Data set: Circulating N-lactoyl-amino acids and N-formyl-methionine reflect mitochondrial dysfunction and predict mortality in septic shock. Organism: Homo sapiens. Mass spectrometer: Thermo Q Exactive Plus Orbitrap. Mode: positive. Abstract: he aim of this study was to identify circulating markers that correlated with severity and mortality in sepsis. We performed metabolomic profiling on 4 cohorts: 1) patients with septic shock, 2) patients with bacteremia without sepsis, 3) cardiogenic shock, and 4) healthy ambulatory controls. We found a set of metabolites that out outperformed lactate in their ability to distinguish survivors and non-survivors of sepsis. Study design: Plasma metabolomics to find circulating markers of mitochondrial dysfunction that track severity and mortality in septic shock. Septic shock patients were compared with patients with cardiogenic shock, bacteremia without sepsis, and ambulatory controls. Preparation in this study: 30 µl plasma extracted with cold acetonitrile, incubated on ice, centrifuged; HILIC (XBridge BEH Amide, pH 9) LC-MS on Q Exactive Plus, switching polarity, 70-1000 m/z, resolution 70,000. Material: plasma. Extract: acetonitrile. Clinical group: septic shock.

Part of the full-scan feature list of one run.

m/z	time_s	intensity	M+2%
105.070	132	7.0e4	-
438.285	132	6.7e4	-
482.077	132	6.5e4	-
281.154	132	6.1e4	-
126.895	132	5.8e4	-
93.022	132	5.7e4	-
288.181	132	5.6e4	-
183.077	132	5.5e4	-
124.897	132	5.4e4	-
124.083	132	5.2e4	-
478.197	132	5.2e4	-
274.165	132	5.0e4	-
164.074	133	2.4e5	-
307.202	133	1.6e5	-
545.126	133	9.5e4	-
425.084	133	8.6e4	-
337.142	133	8.6e4	-
350.071	134	1.1e5	-
386.075	134	1.0e5	-
134.081	134	5.5e4	-
528.119	134	5.1e4	-
244.198	134	4.9e4	-
130.159	135	9.1e5	-
217.097	135	5.1e5	-
546.355	135	4.4e5	-
416.228	135	4.1e5	-
335.149	135	2.3e5	-
484.092	135	2.3e5	-
135.080	135	1.7e5	-
394.135	135	9.9e4	-
163.112	135	8.5e4	-
433.100	135	7.7e4	-
392.288	135	7.2e4	-
566.322	135	6.6e4	-
530.116	135	5.3e4	-
230.175	135	5.0e4	-
562.327	135	4.9e4	-
548.275	135	4.9e4	-
154.063	136	8.7e4	-
251.128	136	8.7e4	-
574.317	136	8.2e4	-
219.138	136	6.0e4	-
560.312	136	4.7e4	-
494.324	138	9.3e5	-
328.248	138	6.0e5	-
542.322	138	4.7e5	-
510.356	138	4.0e5	-
197.092	138	3.8e5	-
468.309	138	3.6e5	-
482.361	138	3.2e5	-
526.293	138	3.2e5	-
450.051	138	2.9e5	-
508.376	138	2.4e5	-
399.139	138	2.4e5	-
502.103	138	1.8e5	60
385.083	138	1.6e5	-
360.091	138	1.5e5	-
372.175	138	1.5e5	-
503.088	138	1.5e5	-
330.264	138	1.3e5	-
123.092	138	1.2e5	-
152.034	138	1.2e5	-
659.292	138	1.1e5	-
481.312	138	1.0e5	-
153.059	138	1.0e5	-
354.163	138	1.0e5	-
128.071	138	9.4e4	-
153.061	138	8.5e4	-
212.039	138	8.5e4	-
510.393	138	8.0e4	-
201.112	138	7.9e4	-
199.181	138	6.3e4	-
290.196	138	6.0e4	-
108.044	138	5.9e4	-
991.672	138	5.7e4	-
428.100	138	5.6e4	-
261.023	138	5.4e4	-
438.298	138	5.3e4	-
127.050	138	5.0e4	-
600.282	138	4.6e4	-
165.091	138	4.5e4	-
285.181	138	4.4e4	-
183.113	139	1.0e6	-
136.039	139	8.7e5	-
130.086	139	7.8e5	-
154.050	139	4.7e5	-
177.066	139	4.6e5	-
149.096	139	2.7e5	-
224.067	139	2.0e5	-
308.032	139	1.5e5	-
483.989	139	1.3e5	-
173.079	139	1.3e5	-
127.087	139	1.2e5	-
386.290	139	1.1e5	-
529.114	139	1.1e5	-
218.139	139	1.1e5	-
124.076	139	1.1e5	-
131.162	139	6.9e4	-
242.077	139	6.5e4	-
485.985	139	5.8e4	-
